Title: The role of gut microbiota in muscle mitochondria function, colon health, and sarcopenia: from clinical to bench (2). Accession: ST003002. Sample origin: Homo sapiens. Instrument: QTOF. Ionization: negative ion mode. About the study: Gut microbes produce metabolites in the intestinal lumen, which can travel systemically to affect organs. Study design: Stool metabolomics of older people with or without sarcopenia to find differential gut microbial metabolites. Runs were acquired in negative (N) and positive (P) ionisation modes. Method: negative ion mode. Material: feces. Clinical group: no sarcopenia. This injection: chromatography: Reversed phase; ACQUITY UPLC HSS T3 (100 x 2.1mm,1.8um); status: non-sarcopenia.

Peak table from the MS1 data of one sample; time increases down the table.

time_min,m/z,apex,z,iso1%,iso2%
0.12,327.920,3.3e2,-,-,-
0.37,103.977,3.0e2,-,-,-
0.38,605.885,2.7e2,-,-,-
0.39,155.977,3.1e2,-,-,-
0.58,605.886,2.9e2,-,-,-
0.61,103.977,2.9e2,-,-,-
0.68,61.989,1.2e3,-,-,-
0.68,331.969,1.2e3,-,-,-
0.68,291.989,1.0e3,-,-,-
0.68,583.026,9.0e2,-,-,-
0.68,254.997,7.0e2,-,-,-
0.68,159.015,5.3e2,-,-,-
0.69,286.003,9.5e2,-,-,-
0.69,301.977,7.8e2,-,-,-
0.69,681.003,7.2e2,-,-,-
0.69,431.119,4.9e2,-,-,-
0.70,130.944,7.0e2,-,-,-
0.70,383.979,6.5e2,-,-,-
0.70,467.090,6.1e2,-,-,-
0.70,481.956,4.7e2,-,-,-
0.70,434.976,3.8e2,-,-,-
0.70,687.022,3.3e2,-,-,-
0.71,540.989,1.3e3,-,-,-
0.71,702.994,7.7e2,-,-,-
0.71,223.020,7.3e2,-,-,-
0.71,718.969,6.2e2,-,-,-
0.71,399.954,5.6e2,-,-,-
0.71,318.052,5.2e2,-,-,-
0.71,259.069,4.2e2,-,-,-
0.71,545.011,4.1e2,-,-,-
0.71,194.989,3.8e2,-,-,-
0.71,720.969,3.6e2,-,-,-
0.71,494.957,1.3e3,-,-,-
0.71,134.961,1.1e3,-,-,-
0.71,369.112,1.1e3,-,-,-
0.71,243.082,1.0e3,-,-,-
0.71,216.918,9.4e2,-,-,-
0.71,200.945,9.3e2,-,-,-
0.71,385.091,9.2e2,-,-,-
0.71,358.931,8.6e2,-,-,-
0.71,374.905,8.4e2,-,-,-
0.71,302.136,7.9e2,-,-,-
0.71,320.962,7.3e2,-,-,-
0.71,159.965,6.5e2,-,-,-
0.71,576.960,4.6e2,-,-,-
0.71,336.939,4.3e2,-,-,-
0.71,637.970,4.2e2,-,-,-
0.71,456.908,4.2e2,-,-,-
0.71,113.046,3.9e2,-,-,-
0.71,230.075,3.8e2,-,-,-
0.71,412.956,3.7e2,-,-,-
0.71,542.988,3.5e2,-,-,-
0.71,307.150,3.5e2,-,-,-
0.72,314.896,7.7e2,-,-,-
0.72,292.905,7.3e2,-,-,-
0.72,284.125,6.0e2,-,-,-
0.72,638.966,4.0e2,-,-,-
0.72,704.995,3.1e2,-,-,-
0.73,214.021,6.0e2,-,-,-
0.73,240.018,5.0e2,-,-,-
0.73,203.057,4.8e2,-,-,-
0.74,119.947,8.5e2,-,-,-
0.74,132.946,8.5e2,-,-,-
0.74,118.969,7.4e2,-,-,-
0.74,258.984,6.7e2,-,-,-
0.74,312.054,4.3e2,-,-,-
0.74,372.936,4.1e2,-,-,-
0.74,135.920,2.9e2,-,-,-
0.75,194.956,1.3e3,-,-,-
0.75,108.903,1.1e3,-,-,-
0.75,372.062,1.0e3,-,-,-
0.75,262.056,8.4e2,-,-,-
0.75,264.073,2.8e2,-,-,-
0.76,302.028,1.3e3,-,-,-
0.76,334.970,1.2e3,-,-,-
0.76,403.059,9.7e2,-,-,-
0.76,139.007,9.1e2,-,-,-
0.76,170.998,8.6e2,-,-,-
0.76,501.026,8.4e2,-,-,-
0.76,124.007,6.3e2,-,-,-
0.76,168.028,5.4e2,-,-,-
0.76,165.040,5.3e2,-,-,-
0.76,274.959,5.2e2,-,-,-
0.76,175.025,3.7e2,-,-,-
0.76,273.056,1.1e3,-,-,-
0.76,228.036,1.1e3,-,-,-
0.76,599.003,1.1e3,-,-,-
0.76,262.075,8.5e2,-,-,-
0.76,517.003,6.4e2,-,-,-
0.76,244.014,5.5e2,-,-,-
0.76,614.980,5.3e2,-,-,-
0.76,246.029,4.9e2,-,-,-
0.76,231.051,4.3e2,-,-,-
0.76,356.960,4.3e2,-,-,-
0.77,220.996,7.9e2,-,-,-
0.77,622.992,7.4e2,-,-,-
0.77,621.995,6.7e2,-,-,-
0.77,360.052,6.7e2,-,-,-
0.77,472.969,6.6e2,-,-,-
0.77,696.980,6.1e2,-,-,-
